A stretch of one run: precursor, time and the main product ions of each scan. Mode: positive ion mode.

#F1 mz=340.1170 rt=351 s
**over 70%** 269.1069; 271.0983
**30 to 70%** 270.1115; 296.0943
**10 to 30%** 268.0971; 272.1016; 283.1214; 284.1291; 285.1111; 312.1257

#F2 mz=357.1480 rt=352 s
**over 70%** 312.1270
**30 to 70%** 183.0997; 325.0991
**10 to 30%** 147.0616; 211.0956; 313.1299; 340.1232
**up to 10%** 168.0878; 298.1097; 326.1015

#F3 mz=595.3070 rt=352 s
**over 70%** 137.0517
**30 to 70%** 131.0543
**10 to 30%** 105.0740; 121.0702; 131.0911; 155.0914; 159.1237
**up to 10%** 103.0587; 132.0588; 197.1404

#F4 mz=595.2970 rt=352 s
**over 70%** 595.3032
**up to 10%** 137.0511; 215.1517; 345.1122; 351.1948; 369.2100; 577.2919; 578.2932; 579.2955

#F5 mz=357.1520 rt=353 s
**over 70%** 312.1257
**30 to 70%** 183.0991; 325.0964
**10 to 30%** 147.0610; 211.0943; 313.1285; 340.1219
**up to 10%** 168.0882; 269.1067; 326.0992

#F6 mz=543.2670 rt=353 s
**over 70%** 148.0450
**30 to 70%** 139.0927; 165.0613; 202.0582; 250.0289
**10 to 30%** 106.0328; 122.0657; 149.0491; 203.0630; 347.0844

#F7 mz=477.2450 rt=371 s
**over 70%** 459.2343
**30 to 70%** 460.2381; 477.2444
**10 to 30%** 177.0536; 233.1516; 251.1627; 265.1777; 283.1882; 345.1668; 427.2073

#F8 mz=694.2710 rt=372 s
**over 70%** 261.0710; 694.2618
**30 to 70%** 411.1354; 662.2357
**10 to 30%** 177.0503; 262.0742; 379.1092; 540.1913; 630.2094; 663.2391

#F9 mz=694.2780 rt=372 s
**over 70%** 261.0713
**30 to 70%** 177.0514
**10 to 30%** 233.0768; 262.0743; 540.1910
**up to 10%** 165.0517; 347.0858; 379.1098; 541.1945; 662.2379

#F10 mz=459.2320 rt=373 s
**over 70%** 459.2329
**10 to 30%** 177.0527; 233.1513; 265.1774; 427.2068; 441.2219
**up to 10%** 149.0942; 215.1408; 247.1667; 428.2093

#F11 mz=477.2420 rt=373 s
**over 70%** 177.0531
**30 to 70%** 131.0480; 215.1410; 233.1516; 265.1775
**10 to 30%** 139.0739; 149.0945; 247.1673; 251.1619; 459.2332

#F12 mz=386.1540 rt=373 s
**over 70%** 105.0330
**30 to 70%** 225.1120
**10 to 30%** 107.0836; 119.0869; 121.0654; 131.0504; 135.0787; 139.0380; 207.0996; 226.1134

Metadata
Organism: Fungi
MS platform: Xevo G2-S QTof
Preparation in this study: Solid cultures extracted with ethyl acetate, cleaned by C18 solid phase extraction; reverse phase C18 LC-MS on Xevo G2-S QTof, positive electrospray.
Study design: Metabolomic survey of extracts from different fungal isolates from the Brazilian Amazon. Each run is a different isolate, so there is no designed comparison between groups.
Extract: ethyl acetate, C18 solid phase extraction
Medium: solid medium
Method: reverse phase C18, positive ESI, Xevo G2-S QTof
Material: fungal culture extract
Dataset: Metabolomic data of fungi from the Brazilian Amazon
Repository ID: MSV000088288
